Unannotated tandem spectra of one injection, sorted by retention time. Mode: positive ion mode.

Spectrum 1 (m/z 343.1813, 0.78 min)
163.0748	100
105.0328	52
164.0771	28
183.1010	12
165.0803	9
116.0722	7
256.0574	7
274.1768	7
341.1563	6
184.0972	6

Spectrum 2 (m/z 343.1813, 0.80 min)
163.0755	100
105.0337	30
164.0790	16
106.0389	8
257.1976	7
165.0837	5
293.0891	5
133.0597	5
183.1090	4
193.0522	4

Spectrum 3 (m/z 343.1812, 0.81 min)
163.0753	100
105.0333	62
164.0790	16
106.0389	11
183.0999	10
272.1723	6
175.1163	6
109.0509	5
199.0904	5
229.0485	5

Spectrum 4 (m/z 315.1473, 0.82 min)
149.0598	100
105.0336	36
150.0627	14
157.0807	9
195.0713	7
106.0364	5
313.1421	5
271.1204	5
214.1401	5
282.2148	4

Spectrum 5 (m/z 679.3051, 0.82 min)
365.1363	100
337.1043	55
366.1405	36
338.1095	21
367.1351	8
538.3459	5
361.1158	5
503.8889	4
163.0833	4
467.0844	4

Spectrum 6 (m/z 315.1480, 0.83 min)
149.0596	100
105.0330	18
150.0618	17
106.0353	6
149.0243	3
154.0512	3
236.1008	3
313.2088	2
104.9584	2
179.0052	2

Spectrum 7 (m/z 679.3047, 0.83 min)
365.1355	100
337.1053	35
366.1392	12
338.1108	11
538.1843	3
367.1416	3
187.0743	3
306.1693	3
526.5601	3
150.0624	3

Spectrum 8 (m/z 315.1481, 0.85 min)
149.0598	100
105.0329	30
150.0629	14
157.0798	6
188.0327	5
106.0382	4
169.9638	4
285.7057	4
279.2400	4
179.0345	4

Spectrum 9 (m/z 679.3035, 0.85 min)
365.1344	100
337.1041	67
366.1379	40
338.1069	11
163.0756	10
105.0317	8
367.1443	7
339.1100	6
337.3075	5
567.1086	5

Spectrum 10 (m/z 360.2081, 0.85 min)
163.0753	100
105.0335	40
164.0783	11
155.0671	3
183.1009	3
143.1087	3
106.0354	3
145.0728	3
177.0722	3
195.9664	3

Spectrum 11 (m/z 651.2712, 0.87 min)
337.1045	100
338.1064	16
339.1097	11
249.0633	8
365.1317	7
306.9805	6
523.3806	6
296.8622	6
337.2419	6
500.0358	6

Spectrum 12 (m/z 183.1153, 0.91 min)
167.1085	100
181.0737	82
153.0542	75
141.9583	73
165.0875	67
138.0502	56
155.9721	47
97.9672	45
155.0663	44
161.0659	44

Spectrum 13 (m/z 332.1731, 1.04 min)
149.0590	100
105.0336	28
150.0631	13
106.0353	11
211.1452	5
187.1232	4
234.9444	4
267.0534	4
310.1341	4
130.0632	4

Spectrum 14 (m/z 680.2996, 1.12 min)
365.1352	100
337.1033	34
366.1374	20
338.1056	6
339.1137	4
367.1395	4
195.9830	4
157.0839	3
339.2895	3
465.0926	3

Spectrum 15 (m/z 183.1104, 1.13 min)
97.9689	100
165.0875	52
159.9700	35
113.9650	33
167.1075	33
141.9593	26
153.0549	23
109.0322	21
133.0304	21
139.0786	20

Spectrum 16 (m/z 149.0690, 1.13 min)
105.0335	100
132.0020	19
123.0807	17
106.0384	13
109.0468	12
117.0402	12
138.0432	11
130.0564	11
139.0682	11
101.0609	10

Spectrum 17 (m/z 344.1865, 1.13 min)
163.0756	100
105.0341	53
164.0788	10
183.0991	8
298.1586	4
257.0860	4
123.0387	4
159.0863	4
259.0822	4
185.0079	4

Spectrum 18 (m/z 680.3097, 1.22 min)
365.1363	100
337.1050	59
366.1377	20
338.1058	18
339.1109	8
146.0612	6
367.1427	5
363.1439	3
154.0562	3
205.1017	3

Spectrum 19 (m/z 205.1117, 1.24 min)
188.0709	100
146.0607	25
189.0725	16
144.0806	10
159.0913	7
143.0727	5
115.0545	5
132.0809	5
91.0542	4
142.0660	4

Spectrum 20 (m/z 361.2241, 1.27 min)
163.0752	100
105.0333	50
164.0799	20
204.0790	5
165.0827	5
204.0526	4
162.9715	4
205.0934	4
243.1268	4
321.2256	4

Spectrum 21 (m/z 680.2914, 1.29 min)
365.1351	100
337.1049	60
366.1389	33
338.1080	12
339.1053	5
298.9521	4
285.0643	4
320.0971	4
432.7130	4
660.0984	4

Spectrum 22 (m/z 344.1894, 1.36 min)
163.0744	100
105.0342	65
164.0778	26
183.0997	16
183.1278	7
184.1021	6
106.0387	6
340.8147	6
183.0471	5
301.0457	5

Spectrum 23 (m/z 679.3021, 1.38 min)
365.1362	100
337.1032	51
366.1390	31
338.1092	10
420.0727	6
623.0480	5
567.1609	5
648.9388	5
339.1107	5
215.0313	5

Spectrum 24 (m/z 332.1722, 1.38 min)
149.0598	100
105.0330	43
150.0641	14
195.0685	8
137.0615	7
166.0571	6
257.0988	6
330.1995	6
313.0963	6
172.9944	6

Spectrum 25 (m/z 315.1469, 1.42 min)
149.0597	100
105.0333	61
150.0619	23
106.0380	11
235.1456	8
146.0611	7
179.1090	6
250.0734	6
260.0464	6
263.0785	6

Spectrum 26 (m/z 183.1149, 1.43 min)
165.0906	100
97.9686	87
125.0595	66
155.1098	40
137.0954	39
141.9583	39
123.0397	33
181.0826	28
113.9632	27
99.0433	25

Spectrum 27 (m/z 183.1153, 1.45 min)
141.9588	100
159.9689	96
97.9686	87
165.0910	87
147.0721	83
99.0435	81
137.0964	62
101.0626	57
101.0221	55
113.9649	55

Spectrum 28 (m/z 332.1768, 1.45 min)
149.0595	100
105.0334	28
150.0640	22
106.0346	14
137.0652	6
161.0659	6
199.1802	5
155.0349	5
175.9770	5
237.1070	5

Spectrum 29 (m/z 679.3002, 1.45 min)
365.1353	100
337.1053	45
366.1389	25
338.1077	12
367.1423	5
337.1652	4
507.5327	4
139.0330	4
465.0370	4
517.1360	4

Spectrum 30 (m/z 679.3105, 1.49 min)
365.1367	100
337.1057	65
366.1394	26
338.1118	12
367.1454	9
150.0648	5
572.0814	5
519.6346	5
149.0594	4
316.9850	4

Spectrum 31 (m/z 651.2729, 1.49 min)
337.1040	100
338.1065	41
339.1116	13
365.1367	7
311.0906	5
542.4082	4
195.9719	4
533.0446	3
315.0446	3
507.1027	3

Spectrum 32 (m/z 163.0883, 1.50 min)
105.0338	100
150.0307	13
125.9870	12
123.0783	11
139.9809	11
106.0352	11
121.0990	11
116.9670	10
145.0656	10
118.9644	9

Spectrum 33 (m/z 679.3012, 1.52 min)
365.1358	100
337.1052	51
366.1393	26
367.1450	6
338.1058	6
284.9651	5
389.0618	4
418.1105	4
423.7150	4
365.2265	4

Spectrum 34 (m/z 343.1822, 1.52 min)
163.0750	100
105.0338	61
164.0801	18
183.0987	10
181.0825	7
209.1938	6
263.0945	6
306.1031	6
250.0921	5
135.0461	5

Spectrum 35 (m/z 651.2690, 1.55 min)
337.1038	100
338.1085	24
339.1119	11
480.5428	6
304.0438	6
316.1288	6
181.0538	5
349.1117	5
576.7268	5
387.0369	5

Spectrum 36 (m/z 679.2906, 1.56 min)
365.1337	100
337.1048	60
366.1399	34
338.1050	13
367.1420	12
233.0860	5
215.0370	5
507.5369	5
605.1093	5
212.0358	4

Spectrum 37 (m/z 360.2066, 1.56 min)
163.0758	100
105.0334	38
164.0782	18
106.0345	8
177.0950	5
245.0743	5
313.2086	4
317.1654	4
93.0660	4
151.0259	4

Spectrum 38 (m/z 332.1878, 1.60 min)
149.0589	100
105.0330	23
150.0638	17
106.0372	7
105.0031	5
266.0859	4
145.0799	4
285.1044	4
209.1190	4
315.2140	4

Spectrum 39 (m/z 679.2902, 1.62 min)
365.1361	100
337.1063	46
366.1420	30
338.1111	19
367.1434	6
495.0687	5
399.0747	4
169.0837	4
494.0606	3
497.1234	3

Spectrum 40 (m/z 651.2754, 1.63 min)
337.1042	100
338.1103	20
339.1046	15
365.1383	6
337.0635	5
105.0312	4
649.4250	4
355.2722	4
452.1030	4
261.1216	4

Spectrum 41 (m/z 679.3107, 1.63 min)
365.1360	100
337.1054	50
366.1389	31
338.1085	9
367.1390	4
371.9638	3
659.7000	3
390.0314	3
427.1107	3
490.9633	3

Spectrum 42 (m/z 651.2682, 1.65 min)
337.1053	100
338.1099	17
339.1094	11
365.1419	6
272.0048	4
260.0045	4
429.0562	4
580.0455	4
337.0555	4
363.0337	4

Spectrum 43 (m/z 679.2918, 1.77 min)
365.1364	100
337.1034	46
366.1369	27
338.1060	12
367.1437	5
575.7487	5
201.8179	4
540.6176	4
552.0634	4
310.9293	4

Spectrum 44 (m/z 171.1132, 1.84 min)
169.0508	100
141.0519	84
109.0286	47
142.0574	45
155.1035	44
137.0979	40
109.0986	30
111.0678	29
116.0271	29
126.0310	29

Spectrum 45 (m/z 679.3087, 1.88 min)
365.1367	100
337.1047	61
366.1375	31
367.1351	12
338.1036	9
339.1064	6
518.8600	6
402.9806	5
366.0326	5
243.1051	4

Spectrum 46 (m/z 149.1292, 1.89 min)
105.0333	100
147.0286	26
125.0959	24
121.0378	22
118.0294	21
115.0739	20
134.1327	19
95.0811	18
128.9591	18
105.0113	16

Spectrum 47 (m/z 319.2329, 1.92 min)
171.0994	100
172.1079	18
150.0599	11
149.0586	8
170.0493	8
217.1325	8
222.0704	8
237.0426	8
146.0707	7
303.1397	7

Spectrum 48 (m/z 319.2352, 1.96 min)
171.0989	100
172.1043	12
263.0876	10
204.0837	7
173.1328	6
256.0030	6
265.1073	6
159.1187	6
195.0461	6
127.0559	6

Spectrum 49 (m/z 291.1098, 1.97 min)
139.0385	100
123.0442	46
165.0553	23
207.0652	15
147.0436	14
208.0727	13
233.0688	12
111.0452	11
163.0395	9
181.0432	9

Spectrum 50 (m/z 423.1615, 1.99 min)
291.0858	100
223.0941	32
139.0400	31
123.0441	17
292.0880	15
165.0557	14
225.1087	14
169.0501	14
277.0913	11
196.0750	9

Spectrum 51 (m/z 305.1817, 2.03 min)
137.0589	100
138.0654	15
285.2771	14
125.0604	13
168.0924	11
140.0758	9
284.0848	9
130.1108	9
231.0870	9
267.0436	9

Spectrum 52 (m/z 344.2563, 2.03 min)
163.0757	100
105.0329	47
185.0819	13
164.0784	11
106.0394	9
327.2019	8
342.2058	7
125.0578	7
165.0837	6
139.0370	6

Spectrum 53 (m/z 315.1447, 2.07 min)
149.0594	100
105.0337	21
150.0642	12
182.0546	10
171.1504	8
106.0364	7
197.0851	7
209.0804	6
154.0586	6
269.0487	6

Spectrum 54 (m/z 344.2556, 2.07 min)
163.0756	100
105.0331	56
185.0828	28
164.0783	20
327.2025	12
133.0857	10
181.0477	8
328.2068	7
125.0582	7
197.0840	6

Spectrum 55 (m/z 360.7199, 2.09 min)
163.0750	100
105.0329	30
164.0768	18
205.0763	11
356.4421	10
343.1518	9
181.0485	8
171.0974	8
167.0705	8
356.1832	7

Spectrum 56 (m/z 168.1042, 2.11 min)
149.1162	100
117.0923	45
131.1075	41
125.0606	25
123.0811	24
150.1205	22
107.0504	21
141.0578	19
111.0084	17
123.1226	16

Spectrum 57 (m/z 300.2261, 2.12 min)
137.0594	100
283.1748	42
133.0863	32
177.1110	23
257.2463	13
122.0349	12
284.1798	10
258.2508	9
157.1313	8
273.1133	8

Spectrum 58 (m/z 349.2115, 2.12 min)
185.0804	100
153.0547	26
125.0578	14
110.0373	13
154.0622	12
139.0355	9
126.0656	8
170.0638	8
180.0949	8
254.1267	8

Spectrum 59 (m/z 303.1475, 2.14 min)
137.0602	100
122.0362	34
94.0413	18
273.1169	13
153.0652	10
243.0979	10
265.1096	9
274.1149	9
138.0642	8
241.0823	7

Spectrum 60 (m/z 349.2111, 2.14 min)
185.0805	100
125.0602	25
110.0351	16
154.0613	15
153.0540	14
186.0896	11
340.1505	9
339.1649	9
233.0678	8
180.9790	7

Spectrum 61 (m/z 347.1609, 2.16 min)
185.0807	100
153.0552	23
139.0375	19
187.1077	18
125.0589	15
110.0375	14
154.0613	14
186.0836	12
169.0501	9
133.0865	9

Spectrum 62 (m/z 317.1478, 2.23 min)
149.0592	100
105.0347	28
263.0881	22
194.0596	18
209.0797	15
150.0649	14
197.0782	10
251.0906	10
139.0377	9
182.0563	9

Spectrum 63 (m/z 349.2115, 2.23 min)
185.0805	100
186.0829	31
125.0597	26
211.0737	15
153.0542	15
140.0429	14
136.0717	12
212.0678	11
221.0850	11
237.1376	11

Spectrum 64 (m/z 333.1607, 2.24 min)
149.0589	100
105.0348	22
167.0690	17
150.0617	12
151.0676	9
137.0624	9
188.0755	8
135.0416	6
165.0645	6
219.1421	6

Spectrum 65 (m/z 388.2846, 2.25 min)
371.2291	100
133.0858	27
177.1133	21
207.1382	19
129.1036	16
283.1774	13
372.2327	13
327.2051	12
134.0444	11
243.1351	11

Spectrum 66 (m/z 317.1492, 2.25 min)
149.0595	100
209.0808	47
194.0560	35
105.0346	24
263.0927	24
167.0755	20
197.0788	20
281.1020	18
150.0621	17
182.0569	16

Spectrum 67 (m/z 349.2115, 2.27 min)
185.0819	100
154.0690	26
189.0646	24
151.1025	23
268.0583	21
250.1645	21
196.8468	19
216.1062	19
311.1959	19
215.1421	18

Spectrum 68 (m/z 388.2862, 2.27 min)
371.2277	100
133.0860	44
177.1114	31
372.2265	27
129.1029	22
207.1348	19
134.0462	18
254.1508	18
299.2025	17
239.1534	16

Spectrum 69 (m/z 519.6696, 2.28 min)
337.1029	100
186.1219	27
240.1783	23
368.1696	23
428.2084	22
513.5749	21
265.1626	20
315.1612	20
467.3336	20
240.1506	19

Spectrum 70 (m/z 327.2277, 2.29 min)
133.0866	100
177.1123	23
221.1374	22
283.1762	20
285.2783	20
231.1718	16
134.0890	14
136.0729	13
120.0817	12
325.1622	10

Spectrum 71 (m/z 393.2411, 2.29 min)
250.1206	100
179.1223	97
201.1464	93
218.1123	90
322.0708	90
166.0674	87
182.0827	87
350.1195	83
209.0794	80
221.1441	80

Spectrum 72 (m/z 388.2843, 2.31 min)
371.2258	100
207.1362	48
133.0874	33
177.1114	22
105.0705	16
372.2350	14
243.1300	13
265.1594	11
259.0279	10
135.1162	10

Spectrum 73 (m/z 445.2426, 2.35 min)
265.1426	100
247.1307	27
266.1490	13
211.1100	11
147.0826	10
217.1255	8
235.1290	7
199.1186	7
321.1404	6
359.0562	6

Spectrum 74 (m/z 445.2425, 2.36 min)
265.1433	100
266.1493	23
247.1338	15
147.0780	9
229.1239	8
145.0484	8
193.0843	8
267.1540	8
121.0648	8
133.0644	7

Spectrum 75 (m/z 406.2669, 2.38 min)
400.2292	100
175.0700	72
209.0813	60
130.0837	48
147.0756	48
270.1497	47
382.0820	46
173.1290	40
168.1141	36
365.1265	36

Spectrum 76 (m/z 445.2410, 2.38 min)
265.1437	100
266.1430	33
247.1322	15
442.9317	14
175.0762	14
233.0710	14
217.1221	12
229.1208	11
159.0798	11
217.0712	11

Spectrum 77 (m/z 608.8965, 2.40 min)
365.1383	100
267.1577	36
265.1397	31
283.1549	31
325.1609	30
270.1405	29
337.0953	27
559.3151	27
175.0690	25
472.0690	25

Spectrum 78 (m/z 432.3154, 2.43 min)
415.2555	100
416.2600	27
133.0845	17
177.1113	14
371.2263	11
309.1951	7
430.2028	7
221.1372	6
418.2542	6
372.2346	6

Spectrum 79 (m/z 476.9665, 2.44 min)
143.1183	100
171.1119	65
215.1386	49
414.2419	48
413.2075	47
384.1988	39
221.0761	37
270.1772	37
263.0937	33
267.1527	31

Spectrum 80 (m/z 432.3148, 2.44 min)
415.2550	100
133.0865	27
177.1129	24
416.2572	16
221.1387	14
265.1626	14
417.2582	10
175.0981	9
309.1966	8
271.1465	8

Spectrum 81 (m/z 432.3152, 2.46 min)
415.2526	100
177.1112	28
416.2555	21
133.0866	18
327.2021	10
309.1904	9
371.2201	7
221.1391	7
348.1171	6
265.1690	5

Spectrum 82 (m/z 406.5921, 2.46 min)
240.1275	100
173.1317	80
186.1291	79
270.1454	77
102.0558	74
129.1022	68
147.0781	56
149.0590	56
233.0497	47
403.8751	45

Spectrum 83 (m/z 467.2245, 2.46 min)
163.0764	100
283.1496	88
153.1247	64
239.0611	64
268.0778	60
302.1575	60
409.1785	60
374.1487	57
251.0805	55
319.0876	55

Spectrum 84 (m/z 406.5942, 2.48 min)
270.1444	100
129.1013	81
391.1223	75
390.2000	73
184.0625	62
345.2111	60
167.0716	58
241.0633	58
120.0838	56
145.0416	56

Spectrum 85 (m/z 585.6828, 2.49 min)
110.0700	100
129.1025	98
181.0506	90
189.0868	88
325.1935	86
423.1962	81
263.1433	80
343.1107	80
217.0809	78
268.1600	78

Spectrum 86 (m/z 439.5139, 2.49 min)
437.2366	100
434.9725	7
435.2228	6
430.9815	4
430.7274	4
221.0766	4
130.1039	3
352.1598	3
106.0512	3
380.1603	3

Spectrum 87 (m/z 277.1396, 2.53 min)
120.0807	100
166.0842	79
231.1114	55
186.0911	16
232.1521	15
260.1787	11
259.1057	11
105.0329	11
143.1063	10
217.0417	10

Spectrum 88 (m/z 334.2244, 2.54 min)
149.0598	100
105.0323	23
150.0638	22
160.1312	17
147.0720	14
247.1676	14
94.0506	13
299.1464	12
288.1844	12
137.0684	11

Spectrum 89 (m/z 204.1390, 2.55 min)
158.1173	100
159.1197	31
143.1077	15
132.1014	13
202.1813	12
159.0307	10
151.1188	9
105.0310	8
155.0349	7
117.0573	7

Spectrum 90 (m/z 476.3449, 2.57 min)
459.2803	100
133.0858	38
177.1110	25
460.2856	24
221.1369	18
265.1447	7
309.1878	7
353.2234	6
461.2860	5
131.0673	5

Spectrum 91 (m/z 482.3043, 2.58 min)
315.1231	100
137.0599	65
270.1455	50
480.7656	40
307.1512	33
175.0733	32
271.1137	31
316.1273	31
432.2373	31
298.1241	31

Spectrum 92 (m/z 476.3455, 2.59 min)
459.2808	100
177.1105	28
133.0856	22
460.2841	20
265.1667	15
221.1378	14
371.2238	9
411.2442	7
309.1921	7
283.1780	6

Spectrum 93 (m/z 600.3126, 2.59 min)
249.1111	100
267.1239	48
250.1160	21
365.1341	21
187.0731	17
123.0431	14
204.0784	12
251.1236	11
538.9640	10
159.0813	9

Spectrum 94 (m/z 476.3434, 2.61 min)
459.2783	100
460.2861	20
177.1120	20
415.2591	16
133.0862	13
221.1370	11
309.1913	9
371.2312	8
211.0961	7
267.1536	7

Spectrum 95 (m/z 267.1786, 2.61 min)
249.1129	100
250.1156	18
115.0540	17
265.1414	11
187.0722	11
144.0579	10
129.0704	10
189.0890	9
145.0638	8
159.0817	8

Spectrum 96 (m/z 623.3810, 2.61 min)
337.1017	100
365.1355	89
283.1549	66
281.1349	60
311.1464	57
215.1400	46
243.1392	45
321.1401	45
253.0913	42
309.1289	36

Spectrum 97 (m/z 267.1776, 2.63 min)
249.1116	100
250.1125	27
265.1406	27
128.0618	17
187.0784	12
249.1474	11
204.0782	10
131.0854	10
129.0721	9
157.0647	8

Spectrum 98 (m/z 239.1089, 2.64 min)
189.0938	100
163.0764	62
219.1048	62
223.0997	51
133.0665	46
119.0816	41
198.0538	41
219.1393	41
123.0850	40
175.1137	40

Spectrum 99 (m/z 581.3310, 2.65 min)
337.1057	100
267.1564	97
365.1357	93
159.0760	45
249.1096	44
265.1421	41
338.1088	33
366.1377	30
204.1341	25
239.0881	23

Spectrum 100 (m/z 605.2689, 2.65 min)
365.1365	100
250.1062	23
265.1373	21
267.1535	20
323.1456	19
337.1053	19
295.1519	17
531.0178	17
346.1502	16
161.0592	15

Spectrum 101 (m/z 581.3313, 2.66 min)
365.1369	100
366.1411	36
267.1551	35
417.1549	28
337.1053	27
187.0695	17
265.1431	16
418.1556	14
159.0755	13
249.1106	13

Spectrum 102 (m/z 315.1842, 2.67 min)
149.0592	100
279.1387	42
105.0347	23
107.0487	16
120.0806	12
150.0629	11
225.0912	11
151.0393	10
280.1447	10
297.1474	9

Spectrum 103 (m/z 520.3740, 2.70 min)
503.3065	100
504.3086	27
219.1028	19
133.0855	19
177.1119	18
283.1738	11
309.1916	8
505.3097	7
265.1641	7
266.1791	6

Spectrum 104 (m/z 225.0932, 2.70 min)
207.0654	100
175.0388	44
151.1094	33
119.0501	25
147.0436	19
192.0434	19
123.0816	18
208.0682	18
149.0584	14
189.1302	14

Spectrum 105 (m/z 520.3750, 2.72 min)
503.3061	100
504.3072	37
133.0852	17
177.1118	14
221.1380	11
265.1661	11
505.3145	10
459.2791	4
219.0989	4
309.1938	4

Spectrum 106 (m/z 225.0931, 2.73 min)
207.0647	100
175.0397	57
208.0682	28
192.0433	21
209.1513	21
191.1444	17
119.0464	15
147.0444	13
207.1457	12
173.1303	12

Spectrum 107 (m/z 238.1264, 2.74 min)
120.0805	100
192.1012	39
166.0874	21
103.0549	16
193.1062	16
163.0763	11
164.1029	11
219.0988	11
181.0833	9
150.0843	8

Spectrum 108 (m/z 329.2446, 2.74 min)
149.0598	100
105.0322	36
237.0907	21
293.1400	18
311.1244	17
287.1266	15
137.0591	15
223.0878	13
241.0788	12
125.1026	12

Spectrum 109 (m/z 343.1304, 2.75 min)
163.0758	100
181.0497	57
105.0339	29
325.0915	14
182.0530	8
164.0784	8
341.1865	7
199.0632	7
140.0497	6
127.0390	5

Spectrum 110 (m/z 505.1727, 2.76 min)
502.1200	100
195.1767	82
196.1835	78
435.1396	67
503.3021	64
267.1550	60
320.0613	60
241.0294	56
296.0952	56
337.1108	56

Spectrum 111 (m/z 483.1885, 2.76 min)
181.0504	100
343.1022	24
344.1010	17
325.0882	16
231.0664	14
140.0429	12
153.0503	11
199.0570	11
182.0542	10
442.0055	9

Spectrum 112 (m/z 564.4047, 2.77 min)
547.3331	100
548.3322	58
337.1044	29
365.1374	17
177.1117	16
133.0869	15
353.2161	14
221.1384	14
309.1906	12
131.0719	9

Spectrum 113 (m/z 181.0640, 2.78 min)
153.0553	100
125.0598	79
171.0656	46
97.0317	45
141.0504	45
111.0783	40
130.0451	39
148.0523	39
140.0460	37
123.0444	36

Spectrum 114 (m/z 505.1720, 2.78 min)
502.1309	100
182.0538	62
133.0872	42
115.0825	40
327.0854	40
347.1534	37
348.0876	37
181.0524	36
95.0831	35
267.1516	35

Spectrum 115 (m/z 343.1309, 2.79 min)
181.0497	100
163.0762	60
105.0332	18
325.0914	18
140.0470	11
199.0622	11
182.0545	10
155.0699	8
164.0799	6
341.1937	5

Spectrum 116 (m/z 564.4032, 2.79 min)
547.3322	100
548.3400	43
133.0861	22
337.1061	21
365.1410	17
177.1122	15
221.1375	12
415.2510	12
307.1575	11
549.3302	10

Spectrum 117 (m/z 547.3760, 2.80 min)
133.0866	100
177.1132	65
337.1069	43
221.1381	22
178.1106	20
365.1280	20
286.1866	17
372.2323	16
175.0968	15
309.1934	15

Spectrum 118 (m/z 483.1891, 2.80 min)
181.0504	100
182.0549	25
231.0633	21
343.1005	16
169.0500	10
283.0815	8
171.0629	7
207.0650	7
325.0872	7
267.0871	7

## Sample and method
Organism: Homo sapiens
MS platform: maXis
Material: skin swab
Data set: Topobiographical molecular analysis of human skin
